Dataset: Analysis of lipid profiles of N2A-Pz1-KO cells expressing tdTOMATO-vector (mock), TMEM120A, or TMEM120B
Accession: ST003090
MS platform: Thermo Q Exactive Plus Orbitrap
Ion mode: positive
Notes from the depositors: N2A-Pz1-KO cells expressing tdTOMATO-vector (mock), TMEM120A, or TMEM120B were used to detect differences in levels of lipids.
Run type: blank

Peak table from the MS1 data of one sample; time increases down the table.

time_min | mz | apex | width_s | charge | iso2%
13.02 | 431.3849 | 2.4e4 | 31 | - | -
13.02 | 332.2918 | 1.7e4 | 5 | - | -
13.02 | 567.9146 | 1.7e4 | 66 | - | -
13.03 | 618.5117 | 3.5e4 | 13 | - | -
13.03 | 410.4069 | 1.9e4 | 17 | - | -
13.03 | 537.4610 | 1.5e4 | 6 | - | -
13.03 | 351.3040 | 1.4e4 | 5 | - | -
13.04 | 668.6179 | 2.5e4 | 15 | - | -
13.04 | 471.4233 | 2.1e4 | 16 | - | -
13.04 | 402.3727 | 1.9e4 | 26 | - | -
13.04 | 485.3021 | 1.9e4 | 10 | - | -
13.04 | 322.1856 | 1.8e4 | 36 | - | -
13.04 | 363.2293 | 1.6e4 | 16 | - | -
13.04 | 407.3127 | 1.5e4 | 4 | - | -
13.05 | 428.4456 | 2.4e4 | 14 | - | -
13.05 | 427.3694 | 1.7e4 | 12 | - | -
13.05 | 365.1049 | 1.6e4 | 8 | - | -
13.05 | 558.4720 | 1.6e4 | 10 | - | -
13.06 | 413.2165 | 1.4e4 | 6 | - | -
13.06 | 540.5346 | 1.4e4 | 11 | - | -
13.06 | 505.3993 | 1.4e4 | 4 | - | -
13.06 | 510.5241 | 4.4e4 | 22 | - | -
13.06 | 498.4876 | 2.1e4 | 122 | - | -
13.07 | 311.3133 | 1.5e4 | 30 | - | -
13.08 | 307.1900 | 4.2e4 | 8 | - | -
13.08 | 498.4512 | 2.9e4 | 20 | - | -
13.08 | 433.4011 | 2.5e4 | 22 | - | -
13.09 | 354.3725 | 2.4e4 | 12 | - | -
13.09 | 321.2395 | 1.7e4 | 37 | - | -
13.09 | 684.3954 | 1.5e4 | 7 | - | -
13.10 | 427.4333 | 2.1e4 | 14 | - | -
13.10 | 511.5275 | 1.5e4 | 9 | - | -
13.10 | 551.4765 | 1.4e4 | 6 | - | -
13.11 | 470.4199 | 5.6e4 | 19 | - | -
13.12 | 421.3647 | 5.7e4 | 12 | - | -
13.12 | 417.3358 | 2.7e4 | 15 | - | -
13.12 | 338.1075 | 1.7e4 | 11 | - | -
13.12 | 436.2537 | 1.5e4 | 7 | - | -
13.12 | 370.3311 | 1.4e4 | 22 | - | -
13.13 | 367.3355 | 1.9e4 | 16 | - | -
13.13 | 302.1958 | 1.6e4 | 27 | - | -
13.13 | 422.3835 | 1.5e4 | 9 | - | -
13.13 | 818.2783 | 2.6e4 | 10 | - | -
13.13 | 323.3304 | 2.2e4 | 47 | - | -
13.13 | 343.2951 | 1.6e4 | 15 | - | -
13.13 | 359.2940 | 1.4e4 | 4 | - | -
13.13 | 868.2623 | 1.4e4 | 9 | - | -
13.14 | 527.4861 | 3.0e4 | 20 | - | -
13.14 | 566.2118 | 1.9e4 | 12 | - | -
13.14 | 638.4982 | 1.7e4 | 10 | - | -
13.14 | 402.3936 | 1.4e4 | 4 | - | -
13.15 | 442.3158 | 2.0e4 | 12 | - | -
13.15 | 524.4306 | 1.6e4 | 11 | - | -
13.15 | 304.2841 | 1.6e4 | 11 | - | -
13.15 | 526.5190 | 1.4e4 | 26 | - | -
13.15 | 410.3472 | 1.4e4 | 12 | - | -
13.16 | 477.3911 | 1.9e4 | 15 | - | -
13.16 | 970.4930 | 1.7e4 | 10 | - | -
13.16 | 819.2794 | 1.6e4 | 8 | 1 | -
13.16 | 422.3255 | 1.6e4 | 5 | - | -
13.17 | 462.3691 | 2.1e4 | 54 | - | -
13.17 | 956.4769 | 1.6e4 | 9 | - | -
13.17 | 869.3720 | 1.6e4 | 11 | - | -
13.17 | 364.3416 | 1.6e4 | 49 | - | -
13.18 | 564.4272 | 1.8e4 | 24 | - | -
13.19 | 1142.3850 | 3.9e4 | 9 | 1 | 99
13.19 | 562.4824 | 2.3e4 | 25 | - | -
13.19 | 803.5423 | 1.8e4 | 7 | - | -
13.19 | 498.2434 | 4.5e4 | 11 | - | -
13.19 | 837.6190 | 3.6e4 | 12 | 1 | -
13.19 | 379.3177 | 3.1e4 | 12 | - | -
13.19 | 422.3683 | 1.6e4 | 12 | - | -
13.19 | 373.2732 | 1.5e4 | 16 | - | -
13.19 | 316.2478 | 1.5e4 | 7 | - | -
13.19 | 389.2147 | 1.4e4 | 4 | - | -
13.21 | 1100.3380 | 3.2e4 | 10 | - | -
13.21 | 1102.3372 | 3.0e4 | 10 | 1 | -
13.21 | 595.9451 | 2.7e4 | 4 | - | -
13.21 | 851.6346 | 1.6e4 | 10 | - | -
13.22 | 576.4980 | 5.3e4 | 26 | 1 | -
13.22 | 1079.3008 | 1.4e4 | 6 | - | -
13.22 | 475.9457 | 1.4e4 | 6 | - | -
13.23 | 581.4534 | 2.3e4 | 30 | - | -
13.23 | 495.2688 | 2.1e4 | 12 | - | -
13.23 | 394.2431 | 1.6e4 | 25 | - | -
13.23 | 396.3913 | 1.5e4 | 11 | - | -
13.24 | 1101.3386 | 3.6e4 | 10 | - | -
13.24 | 309.3148 | 1.4e4 | 10 | - | -
13.24 | 357.3147 | 1.4e4 | 15 | - | -
13.25 | 396.3316 | 1.9e4 | 59 | - | -
13.25 | 329.2422 | 1.5e4 | 17 | - | -
13.25 | 380.2544 | 1.5e4 | 17 | - | -
13.25 | 486.4876 | 1.3e4 | 7 | - | -
13.25 | 834.2192 | 4.6e4 | 18 | - | -
13.25 | 863.6054 | 1.8e4 | 11 | - | -
13.25 | 338.2898 | 1.3e4 | 14 | - | -
13.26 | 508.5085 | 1.5e4 | 19 | - | -
13.26 | 451.9084 | 1.5e4 | 10 | - | -
13.26 | 436.4223 | 1.5e4 | 10 | - | -
13.26 | 506.3998 | 1.4e4 | 9 | - | -
13.27 | 658.5092 | 1.8e4 | 6 | - | -
13.27 | 324.2741 | 1.4e4 | 16 | - | -
13.28 | 351.3617 | 4.7e4 | 20 | - | -
13.28 | 835.2195 | 3.2e4 | 18 | 1 | -
13.28 | 522.5242 | 2.5e4 | 16 | - | -
13.29 | 790.5586 | 1.8e4 | 13 | - | -
13.29 | 426.2633 | 1.5e4 | 33 | - | -
13.29 | 574.4827 | 1.4e4 | 12 | - | -
13.30 | 894.1858 | 1.8e4 | 10 | - | -
13.31 | 837.2174 | 1.6e4 | 10 | - | -
13.32 | 775.2528 | 5.6e4 | 11 | 1 | 32
13.32 | 599.4988 | 1.9e4 | 9 | - | -
13.32 | 564.9171 | 1.7e4 | 18 | - | -
13.32 | 416.1094 | 1.3e4 | 8 | - | -
13.32 | 538.4463 | 2.5e4 | 18 | - | -
13.32 | 595.9458 | 2.1e4 | 4 | - | -
13.32 | 452.3212 | 1.5e4 | 6 | - | -
13.32 | 393.3334 | 1.5e4 | 16 | - | -
13.32 | 454.4251 | 1.4e4 | 8 | - | -
13.33 | 666.6389 | 2.4e4 | 16 | - | -
13.33 | 452.4458 | 1.5e4 | 16 | - | -
13.33 | 566.4408 | 1.4e4 | 4 | - | -
13.35 | 529.4209 | 3.4e4 | 11 | - | -
13.35 | 482.4564 | 1.6e4 | 14 | - | -
13.36 | 310.2220 | 1.5e4 | 14 | - | -
13.37 | 446.2382 | 1.4e4 | 12 | - | -
13.38 | 371.3515 | 2.9e4 | 16 | - | -
13.38 | 568.5296 | 1.6e4 | 15 | - | -
13.38 | 305.2511 | 1.6e4 | 56 | - | -
13.38 | 369.3916 | 3.1e4 | 11 | - | -
13.38 | 536.5398 | 2.9e4 | 17 | - | -
13.38 | 390.3700 | 2.1e4 | 11 | - | -
13.38 | 484.4357 | 1.4e4 | 5 | - | -
13.38 | 315.2526 | 1.4e4 | 20 | - | -
13.38 | 658.5096 | 1.3e4 | 5 | - | -
13.39 | 696.6495 | 1.8e4 | 14 | - | -
13.39 | 370.3311 | 1.6e4 | 6 | - | -
13.40 | 426.3727 | 4.3e4 | 29 | - | -
13.40 | 598.4674 | 1.6e4 | 9 | - | -
13.40 | 316.2479 | 1.5e4 | 6 | - | -
13.41 | 354.3152 | 1.9e4 | 19 | - | -
13.41 | 477.3909 | 1.6e4 | 5 | - | -
13.42 | 595.9457 | 2.6e4 | 9 | - | -
13.42 | 352.2379 | 2.4e4 | 12 | - | -
13.42 | 658.5247 | 2.1e4 | 25 | - | -
13.42 | 422.2894 | 1.5e4 | 25 | - | -
13.44 | 449.4343 | 4.0e4 | 19 | 1 | -
13.44 | 501.3546 | 2.8e4 | 11 | - | -
13.44 | 600.2294 | 2.3e4 | 13 | 1 | -
13.44 | 466.4615 | 2.3e4 | 20 | - | -
13.44 | 383.3303 | 1.8e4 | 53 | - | -
13.44 | 763.5531 | 1.6e4 | 20 | - | -
13.44 | 893.2986 | 1.6e4 | 7 | - | -
13.44 | 365.1050 | 1.4e4 | 13 | - | -
13.44 | 1174.3569 | 3.3e4 | 8 | 1 | 87
13.44 | 578.6595 | 1.9e4 | 14 | - | -
13.44 | 321.1838 | 1.7e4 | 15 | - | -
13.44 | 584.4728 | 1.7e4 | 70 | - | -
13.44 | 439.4141 | 1.7e4 | 25 | - | -
13.45 | 678.5065 | 1.7e4 | 11 | - | -
13.45 | 414.3575 | 1.4e4 | 12 | - | -
13.45 | 344.3156 | 1.3e4 | 12 | - | -
13.46 | 482.4198 | 4.4e4 | 18 | - | -
13.46 | 331.2992 | 3.3e4 | 12 | - | -
13.46 | 357.3148 | 1.7e4 | 10 | - | -
13.46 | 892.2977 | 1.6e4 | 10 | - | -
13.46 | 442.3969 | 1.5e4 | 12 | - | -
13.46 | 487.4467 | 1.4e4 | 17 | - | -
13.47 | 550.5555 | 1.7e4 | 34 | - | -
13.47 | 610.6238 | 1.4e4 | 5 | - | -
13.48 | 373.3459 | 1.5e4 | 12 | - | -
13.49 | 463.3753 | 4.4e4 | 18 | - | -
13.49 | 428.4096 | 3.6e4 | 28 | - | -
13.49 | 465.3929 | 3.3e4 | 12 | - | -
13.49 | 419.3642 | 2.6e4 | 12 | - | -
13.49 | 596.6083 | 1.4e4 | 5 | - | -
13.50 | 488.4669 | 2.0e4 | 13 | - | -
13.50 | 517.4293 | 1.6e4 | 18 | - | -
13.51 | 440.4458 | 4.7e4 | 27 | - | -
13.51 | 466.4251 | 2.6e4 | 10 | - | -
13.51 | 909.2383 | 2.2e4 | 11 | 1 | -
13.51 | 477.4275 | 2.2e4 | 23 | - | -
13.51 | 345.3150 | 2.2e4 | 30 | - | -
13.51 | 346.3311 | 1.8e4 | 37 | - | -
13.51 | 552.4982 | 1.7e4 | 22 | - | -
13.51 | 597.0145 | 1.4e4 | 7 | - | -
13.51 | 544.5297 | 1.4e4 | 17 | - | -
13.52 | 441.3935 | 5.1e4 | 20 | - | -
13.52 | 509.5038 | 1.8e4 | 11 | - | -
13.52 | 506.4696 | 1.6e4 | 6 | - | -
13.52 | 410.3474 | 1.5e4 | 13 | - | -
13.53 | 307.2475 | 1.7e4 | 15 | - | -
13.53 | 453.4297 | 1.6e4 | 17 | - | -
13.53 | 357.3147 | 1.4e4 | 9 | - | -
13.54 | 442.4251 | 2.4e4 | 33 | - | -
13.54 | 458.4928 | 2.0e4 | 16 | - | -
13.54 | 686.4983 | 1.8e4 | 18 | - | -
13.55 | 709.5353 | 4.3e4 | 11 | 1 | -
13.55 | 908.2379 | 3.3e4 | 11 | - | -
13.55 | 327.3366 | 1.4e4 | 23 | - | -
13.56 | 463.4481 | 3.8e4 | 15 | - | -
13.56 | 756.5767 | 1.4e4 | 5 | - | -
13.56 | 421.3285 | 1.4e4 | 10 | - | -
13.56 | 327.0777 | 1.3e4 | 9 | - | -
13.57 | 640.2306 | 2.9e4 | 11 | - | -
13.57 | 461.4324 | 2.0e4 | 33 | - | -
13.57 | 363.2300 | 1.8e4 | 25 | - | -
13.57 | 391.3929 | 1.6e4 | 17 | - | -
13.57 | 370.2948 | 1.5e4 | 27 | - | -
13.57 | 478.4676 | 2.0e4 | 15 | - | -
13.57 | 322.1857 | 1.8e4 | 52 | - | -
13.57 | 439.3189 | 1.5e4 | 5 | - | -
13.57 | 394.3461 | 1.5e4 | 13 | - | -
13.57 | 400.3497 | 1.4e4 | 24 | - | -
13.58 | 370.3312 | 1.4e4 | 19 | - | -
13.59 | 849.2716 | 5.0e4 | 11 | 1 | -
13.59 | 446.3473 | 1.5e4 | 4 | - | -
13.59 | 394.2432 | 1.4e4 | 22 | - | -
13.60 | 718.5187 | 4.8e4 | 24 | - | -
13.60 | 456.4770 | 1.6e4 | 16 | - | -
13.60 | 417.2461 | 1.5e4 | 46 | - | -
13.60 | 421.4031 | 1.3e4 | 15 | - | -
13.61 | 472.5084 | 4.8e4 | 11 | 1 | -
13.61 | 502.4824 | 1.8e4 | 14 | - | -
13.61 | 326.2323 | 1.4e4 | 11 | - | -
13.62 | 1016.3006 | 1.6e4 | 10 | - | -
13.62 | 372.3255 | 1.5e4 | 13 | - | -
13.62 | 434.3345 | 1.4e4 | 8 | - | -
13.62 | 382.4038 | 1.4e4 | 3 | - | -
13.63 | 472.4720 | 2.5e4 | 20 | - | -
13.63 | 466.3218 | 1.4e4 | 18 | - | -
13.64 | 848.2710 | 5.3e4 | 11 | - | -
13.64 | 596.4879 | 1.8e4 | 17 | - | -
13.64 | 311.3133 | 1.8e4 | 10 | - | -
13.64 | 446.2382 | 1.4e4 | 8 | - | -
13.64 | 324.2741 | 1.4e4 | 7 | - | -
13.64 | 475.4482 | 1.4e4 | 18 | - | -
13.64 | 595.9452 | 3.1e4 | 5 | - | -
13.64 | 529.8883 | 1.8e4 | 5 | - | -
13.65 | 486.4877 | 4.2e4 | 19 | 1 | -
13.66 | 1015.3021 | 3.0e4 | 11 | - | -
13.66 | 365.3774 | 2.7e4 | 54 | - | -
13.67 | 437.4350 | 5.1e4 | 31 | 1 | -
13.67 | 719.5221 | 2.5e4 | 32 | - | -
13.67 | 525.5433 | 1.8e4 | 15 | - | -
13.67 | 538.5191 | 1.8e4 | 12 | - | -
13.67 | 441.2828 | 1.6e4 | 25 | - | -
13.67 | 321.1838 | 1.5e4 | 14 | - | -
13.67 | 365.1051 | 1.4e4 | 13 | - | -
13.67 | 435.3808 | 1.4e4 | 11 | - | -
13.67 | 436.2397 | 1.4e4 | 30 | - | -
13.67 | 341.3602 | 1.3e4 | 15 | - | -
13.68 | 538.5554 | 5.6e4 | 15 | - | -
13.68 | 491.4431 | 2.3e4 | 26 | - | -
13.69 | 363.2300 | 1.7e4 | 17 | - | -
13.69 | 314.3413 | 1.4e4 | 14 | - | -
13.69 | 607.3906 | 1.4e4 | 4 | - | -
13.70 | 411.3829 | 4.5e4 | 12 | 1 | -
13.70 | 467.4456 | 1.6e4 | 17 | - | -
13.70 | 663.5016 | 1.5e4 | 7 | - | -
13.70 | 316.2479 | 1.4e4 | 7 | - | -
13.71 | 353.2470 | 1.9e4 | 9 | - | -
13.71 | 966.3160 | 1.5e4 | 10 | 1 | 76
13.71 | 694.4954 | 1.5e4 | 4 | - | -
13.72 | 379.3930 | 5.1e4 | 21 | 1 | -
13.72 | 463.4118 | 3.3e4 | 11 | - | -
13.72 | 554.3318 | 2.3e4 | 79 | - | -
13.72 | 496.4355 | 1.8e4 | 9 | - | -
13.72 | 865.6504 | 1.8e4 | 9 | - | -
13.72 | 326.2686 | 1.4e4 | 11 | - | -
13.72 | 441.4492 | 1.4e4 | 15 | - | -
13.73 | 469.4805 | 2.3e4 | 14 | - | -
13.73 | 436.2538 | 1.4e4 | 18 | - | -
13.73 | 535.4330 | 1.4e4 | 5 | - | -
13.73 | 310.2009 | 1.4e4 | 17 | - | -
13.74 | 708.5110 | 1.7e4 | 8 | - | -
13.74 | 371.3304 | 1.5e4 | 27 | - | -
13.75 | 539.5589 | 2.2e4 | 16 | - | -
13.75 | 435.4557 | 1.3e4 | 15 | - | -
13.75 | 495.4403 | 1.3e4 | 10 | - | -
13.76 | 552.5711 | 3.8e4 | 19 | 1 | -
13.76 | 385.3672 | 2.9e4 | 12 | - | -
13.76 | 343.2949 | 1.5e4 | 9 | - | -
13.76 | 762.5577 | 1.3e4 | 5 | - | -
13.76 | 403.3907 | 1.6e4 | 5 | - | -
13.76 | 566.4777 | 1.3e4 | 9 | - | -
13.77 | 455.4090 | 5.1e4 | 17 | 1 | -
13.77 | 477.3911 | 4.2e4 | 14 | - | -
13.77 | 425.3985 | 2.2e4 | 30 | - | -
13.77 | 982.2566 | 2.1e4 | 10 | - | -
13.77 | 360.3620 | 1.6e4 | 33 | - | -
13.77 | 496.4720 | 1.6e4 | 9 | - | -
13.77 | 327.3366 | 1.5e4 | 6 | - | -
13.77 | 307.2475 | 1.4e4 | 12 | - | -
13.78 | 567.9151 | 2.2e4 | 13 | - | -
13.78 | 530.4776 | 2.0e4 | 16 | - | -
13.78 | 470.4927 | 1.9e4 | 16 | - | -
13.79 | 983.2573 | 2.3e4 | 11 | 1 | -
13.80 | 661.4375 | 1.6e4 | 7 | - | -
13.80 | 584.4726 | 1.4e4 | 9 | - | -
13.81 | 451.9085 | 1.5e4 | 29 | - | -
13.82 | 550.2171 | 5.5e4 | 10 | 1 | -
13.82 | 497.3960 | 2.8e4 | 12 | - | -
13.82 | 672.5402 | 2.6e4 | 33 | 1 | -
13.82 | 318.1908 | 1.9e4 | 56 | - | -
13.82 | 925.2883 | 1.8e4 | 8 | - | -
13.82 | 658.5248 | 1.5e4 | 3 | - | -
13.82 | 359.2060 | 1.4e4 | 5 | - | -
13.83 | 413.3773 | 2.0e4 | 19 | - | -
13.83 | 331.0018 | 1.5e4 | 5 | - | -
13.83 | 664.0207 | 1.4e4 | 28 | - | -
13.83 | 922.2898 | 4.6e4 | 10 | - | -
13.84 | 1086.3225 | 4.9e4 | 12 | - | -
13.84 | 497.3597 | 2.0e4 | 8 | - | -
13.84 | 528.5348 | 1.3e4 | 4 | - | -
13.85 | 508.4268 | 1.7e4 | 15 | - | -
13.85 | 567.9142 | 1.6e4 | 4 | - | -
13.85 | 421.4032 | 1.5e4 | 11 | - | -
13.85 | 449.4713 | 1.4e4 | 4 | - | -
13.86 | 394.2432 | 1.3e4 | 8 | - | -
13.87 | 1087.3232 | 5.1e4 | 11 | 1 | -
13.87 | 923.2904 | 3.8e4 | 11 | 1 | -
13.87 | 576.4981 | 3.3e4 | 12 | - | -
13.87 | 467.4455 | 1.5e4 | 7 | - | -
13.87 | 498.3995 | 1.5e4 | 11 | - | -
13.87 | 310.2220 | 1.3e4 | 12 | - | -
13.87 | 327.0777 | 1.3e4 | 5 | - | -
13.88 | 493.4440 | 4.4e4 | 11 | - | -
13.88 | 475.4138 | 2.6e4 | 17 | - | -
13.88 | 548.4023 | 2.1e4 | 8 | - | -
13.88 | 500.5032 | 1.9e4 | 42 | - | -
13.88 | 311.3134 | 1.4e4 | 13 | - | -
13.89 | 431.3846 | 1.7e4 | 6 | - | -
13.89 | 363.2301 | 1.6e4 | 11 | - | -
13.89 | 520.4717 | 2.2e4 | 15 | - | -
13.89 | 564.5709 | 2.1e4 | 16 | - | -
13.89 | 480.3958 | 1.4e4 | 6 | - | -
13.90 | 556.4932 | 1.8e4 | 16 | - | -
13.90 | 579.9265 | 1.5e4 | 53 | - | -
13.91 | 583.5959 | 1.8e4 | 9 | - | -
13.91 | 764.3481 | 1.5e4 | 8 | - | -
13.91 | 420.4043 | 1.5e4 | 6 | - | -
13.92 | 547.3989 | 4.5e4 | 12 | - | -
13.92 | 396.4195 | 2.3e4 | 14 | - | -
13.92 | 567.9143 | 1.8e4 | 3 | - | -
13.92 | 577.5015 | 1.6e4 | 10 | - | -
13.92 | 344.3155 | 1.6e4 | 19 | - | -
13.92 | 450.3569 | 1.5e4 | 12 | - | -
13.92 | 544.4181 | 1.4e4 | 6 | - | -
13.92 | 585.5645 | 1.3e4 | 9 | - | -
13.93 | 544.4931 | 2.9e4 | 13 | - | -
13.94 | 380.2544 | 1.4e4 | 11 | - | -
13.95 | 584.5607 | 3.1e4 | 24 | - | -
13.95 | 463.4868 | 1.9e4 | 17 | - | -
13.95 | 409.3824 | 1.8e4 | 10 | - | -
13.95 | 494.4928 | 1.4e4 | 11 | - | -
13.96 | 511.3753 | 4.8e4 | 13 | 1 | -
13.96 | 359.3304 | 2.6e4 | 31 | - | -
13.96 | 517.2115 | 1.7e4 | 12 | - | -
13.96 | 517.4243 | 1.7e4 | 9 | - | -
13.96 | 452.3214 | 1.6e4 | 6 | - | -
13.96 | 549.4487 | 1.5e4 | 9 | - | -
13.96 | 314.3412 | 1.4e4 | 5 | - | -
13.96 | 582.5927 | 4.2e4 | 12 | - | -
13.96 | 560.5202 | 3.0e4 | 12 | - | -
13.96 | 578.5866 | 3.0e4 | 17 | - | -
13.96 | 444.4195 | 2.4e4 | 19 | - | -
13.96 | 567.9151 | 1.8e4 | 3 | - | -
13.96 | 584.4726 | 1.5e4 | 6 | - | -
13.96 | 600.4676 | 1.5e4 | 17 | - | -
13.96 | 503.4794 | 1.5e4 | 10 | - | -
13.97 | 686.5555 | 4.7e4 | 19 | 1 | -
13.97 | 562.4825 | 4.6e4 | 18 | 1 | -
13.97 | 640.6619 | 2.6e4 | 12 | - | -
13.97 | 592.6021 | 1.7e4 | 8 | - | -
13.98 | 389.2148 | 1.7e4 | 46 | - | -
13.98 | 650.5709 | 1.6e4 | 8 | - | -
13.98 | 392.2274 | 1.5e4 | 20 | - | -
13.99 | 530.4024 | 3.0e4 | 20 | - | -
13.99 | 764.6389 | 2.9e4 | 8 | - | -
13.99 | 427.3930 | 2.2e4 | 13 | - | -
13.99 | 600.4806 | 1.9e4 | 20 | - | -
13.99 | 610.6238 | 1.8e4 | 12 | - | -
13.99 | 1056.2751 | 1.7e4 | 8 | 1 | 82
14.01 | 497.4558 | 3.5e4 | 15 | - | -
14.01 | 364.3416 | 1.7e4 | 20 | - | -
14.01 | 426.3655 | 1.5e4 | 5 | - | -
14.02 | 393.4085 | 4.8e4 | 19 | 1 | -
14.02 | 754.2800 | 3.4e4 | 10 | 1 | -
14.02 | 611.4639 | 2.9e4 | 9 | - | -
14.02 | 469.4246 | 3.7e4 | 22 | - | -
14.02 | 592.5292 | 3.5e4 | 15 | - | -
14.02 | 567.9143 | 2.2e4 | 4 | - | -
14.02 | 473.3983 | 1.7e4 | 8 | - | -
14.02 | 744.1688 | 1.7e4 | 11 | - | -
14.02 | 311.3132 | 1.6e4 | 4 | - | -
14.02 | 608.5240 | 1.4e4 | 4 | - | -
14.03 | 1161.3416 | 5.4e4 | 10 | 1 | 53
14.03 | 564.4979 | 3.9e4 | 12 | - | -
14.03 | 580.4930 | 3.2e4 | 17 | - | -
